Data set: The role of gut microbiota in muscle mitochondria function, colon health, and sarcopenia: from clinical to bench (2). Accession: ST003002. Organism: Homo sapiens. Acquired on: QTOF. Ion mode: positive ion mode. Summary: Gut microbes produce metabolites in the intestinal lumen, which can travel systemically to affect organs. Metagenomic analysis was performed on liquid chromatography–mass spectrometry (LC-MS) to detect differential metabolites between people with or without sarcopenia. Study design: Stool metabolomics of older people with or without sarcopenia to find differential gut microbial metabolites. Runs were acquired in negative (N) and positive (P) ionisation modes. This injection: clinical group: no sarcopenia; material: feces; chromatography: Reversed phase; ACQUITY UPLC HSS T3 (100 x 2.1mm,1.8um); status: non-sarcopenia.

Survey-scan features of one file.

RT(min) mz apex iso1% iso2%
5.62 958.595 4.8e2 - -
5.62 781.072 4.5e2 - -
5.62 771.076 4.4e2 - -
5.62 958.344 4.3e2 - -
5.62 771.876 4.3e2 - -
5.62 770.285 4.1e2 - -
5.62 961.073 4.1e2 - -
5.62 960.824 4.0e2 - -
5.63 256.964 1.3e3 - -
5.63 780.280 7.7e2 - -
5.63 771.276 7.5e2 - -
5.63 970.590 6.8e2 63 -
5.63 500.239 6.8e2 - -
5.63 771.676 6.1e2 - -
5.63 772.466 5.7e2 - -
5.63 377.280 5.0e2 - -
5.63 969.350 4.4e2 - -
5.63 779.090 2.8e2 - -
5.64 130.024 9.0e2 - -
5.64 770.483 6.0e2 - -
5.64 780.081 5.7e2 - -
5.64 970.840 5.3e2 - -
5.64 788.887 4.7e2 - -
5.64 981.596 4.5e2 71 -
5.64 104.993 4.4e2 - -
5.64 790.076 4.2e2 - -
5.64 981.847 4.0e2 - -
5.64 789.287 3.6e2 - -
5.64 157.018 9.4e2 - -
5.64 399.321 5.0e2 - -
5.64 797.689 4.3e2 - -
5.64 111.000 3.8e2 - -
5.65 407.137 7.5e2 - -
5.65 407.218 6.7e2 - -
5.65 93.058 3.7e2 - -
5.65 99.980 3.6e2 - -
5.65 429.200 3.5e2 - -
5.66 473.169 5.2e2 - -
5.66 349.160 4.6e2 - -
5.66 235.097 4.2e2 - -
5.66 317.149 4.1e2 - -
5.66 303.169 3.2e2 - -
5.67 207.092 8.3e2 - -
5.67 475.125 5.1e2 - -
5.68 422.310 3.0e2 - -
5.69 716.319 6.0e2 - -
5.69 342.227 3.7e2 - -
5.69 187.064 3.3e2 - -
5.69 235.132 2.9e2 - -
5.69 227.082 4.9e2 - -
5.69 365.170 4.9e2 - -
5.69 397.306 4.8e2 - -
5.69 267.195 4.3e2 - -
5.69 130.159 3.2e2 - -
5.69 367.209 2.9e2 - -
5.70 180.978 1.3e3 - -
5.70 163.133 7.3e2 - -
5.70 239.164 4.6e2 - -
5.70 319.165 4.6e2 - -
5.70 263.162 3.4e2 - -
5.70 293.210 3.3e2 - -
5.70 347.183 3.3e2 - -
5.70 247.168 3.3e2 - -
5.70 107.070 3.2e2 - -
5.71 227.164 6.3e2 - -
5.71 354.072 6.2e2 - -
5.71 95.086 3.4e2 - -
5.71 281.174 3.0e2 - -
5.73 251.163 3.1e2 - -
5.74 398.341 1.3e3 25 -
5.74 401.277 6.1e2 - -
5.74 220.094 3.2e2 - -
5.74 204.098 8.3e2 - -
5.74 419.216 3.0e2 - -
5.75 335.160 1.4e3 - -
5.75 355.263 7.0e2 - -
5.75 817.581 6.9e2 - -
5.75 373.273 5.8e2 - -
5.75 839.560 4.8e2 - -
5.75 302.162 3.9e2 - -
5.76 434.207 3.1e2 - -
5.79 621.291 4.6e2 - -
5.79 244.191 1.6e3 - -
5.79 418.212 1.0e3 - -
5.79 99.980 2.7e2 - -
5.81 475.205 6.2e2 - -
5.81 305.172 5.7e2 - -
5.82 421.198 5.6e2 - -
5.82 344.243 3.1e2 - -
5.83 130.109 1.0e3 - -
5.83 496.308 6.0e2 - -
5.84 360.274 9.3e2 - -
5.84 363.298 5.9e2 - -
5.84 251.162 4.1e2 - -
5.84 338.967 4.0e2 - -
5.84 451.208 1.3e3 - -
5.84 262.981 4.2e2 - -
5.85 307.189 5.5e2 - -
5.85 81.070 5.0e2 - -
5.85 633.362 4.8e2 - -
5.86 300.217 5.0e2 - -
5.87 325.200 3.7e2 - -
5.87 452.211 3.2e2 - -
5.88 195.138 5.8e2 - -
5.88 400.356 5.2e2 - -
5.88 382.314 4.2e2 - -
5.89 741.325 7.5e2 49 48
5.89 369.200 3.9e2 - -
5.89 295.227 1.1e3 - -
5.89 249.146 5.4e2 - -
5.89 95.086 4.3e2 - -
5.89 107.070 3.9e2 - -
5.89 547.358 3.9e2 - -
5.89 529.889 2.6e2 - -
5.90 481.174 7.3e2 - -
5.90 213.149 7.1e2 - -
5.90 209.154 6.8e2 - -
5.92 332.171 7.1e2 - -
5.92 267.158 3.5e2 - -
5.92 281.174 3.3e2 - -
5.93 543.295 5.3e2 - -
5.93 593.322 3.3e2 - -
5.93 342.227 3.1e2 - -
5.94 365.193 5.1e2 - -
5.94 607.310 7.2e2 - -
5.94 497.205 4.7e2 - -
5.95 367.209 3.6e2 - -
5.96 432.331 2.9e2 - -
5.97 363.300 7.3e2 - -
5.98 403.187 4.8e2 - -
5.99 475.124 8.6e2 - -
5.99 251.092 7.5e2 - -
5.99 223.087 6.9e2 - -
5.99 419.182 5.2e2 - -
5.99 279.157 4.1e2 - -
5.99 357.311 3.7e2 - -
5.99 107.070 3.3e2 - -
5.99 207.092 1.3e3 - -
5.99 353.208 4.1e2 - -
5.99 378.248 3.3e2 - -
6.00 358.164 1.4e3 - -
6.00 235.097 6.1e2 - -
6.00 374.138 3.9e2 - -
6.00 383.204 3.1e2 - -
6.00 99.980 2.9e2 - -
6.01 351.214 5.7e2 - -
6.01 283.190 4.6e2 - -
6.01 414.335 4.4e2 - -
6.01 466.315 3.9e2 - -
6.01 347.183 3.5e2 - -
6.02 323.183 6.9e2 - -
6.02 318.227 4.9e2 - -
6.02 361.175 4.1e2 - -
6.02 342.227 3.7e2 - -
6.03 265.179 9.4e2 - -
6.03 273.123 6.8e2 - -
6.03 293.211 4.6e2 - -
6.03 267.157 2.8e2 - -
6.04 225.184 3.8e2 - -
6.04 214.180 2.7e2 - -
6.04 397.227 5.0e2 - -
6.06 388.305 6.3e2 - -
6.06 263.162 4.5e2 - -
6.08 335.219 5.7e2 - -
6.08 223.169 5.0e2 - -
6.09 414.153 5.5e2 - -
6.09 235.098 4.3e2 - -
6.09 187.065 2.7e2 - -
6.09 360.238 4.8e2 - -
6.09 312.108 3.2e2 - -
6.10 438.224 1.4e3 - -
6.10 389.171 1.3e3 - -
6.10 443.179 1.3e3 - -
6.10 309.206 6.6e2 - -
6.10 483.252 6.5e2 - -
6.10 338.967 3.4e2 - -
6.11 333.203 3.7e2 - -
6.12 344.243 3.4e2 - -
6.13 714.303 7.8e2 - -
6.13 247.169 3.5e2 - -
6.13 716.302 3.0e2 - -
6.14 481.087 1.2e3 - -
6.14 349.198 9.0e2 - -
6.14 241.179 4.3e2 - -
6.14 478.129 3.3e2 - -
6.14 483.085 3.2e2 - -
6.14 476.131 8.2e2 - -
6.14 421.306 7.3e2 - -
6.15 367.332 8.0e2 - -
6.15 430.316 6.1e2 - -
6.15 715.306 3.8e2 - -
6.15 130.159 3.0e2 - -
6.16 542.289 5.6e2 - -
6.16 232.100 4.4e2 - -
6.16 328.248 4.1e2 - -
6.16 291.195 3.8e2 - -
6.16 453.143 3.7e2 - -
6.16 253.180 3.2e2 - -
6.17 347.142 1.1e3 - -
6.17 348.148 6.8e2 - -
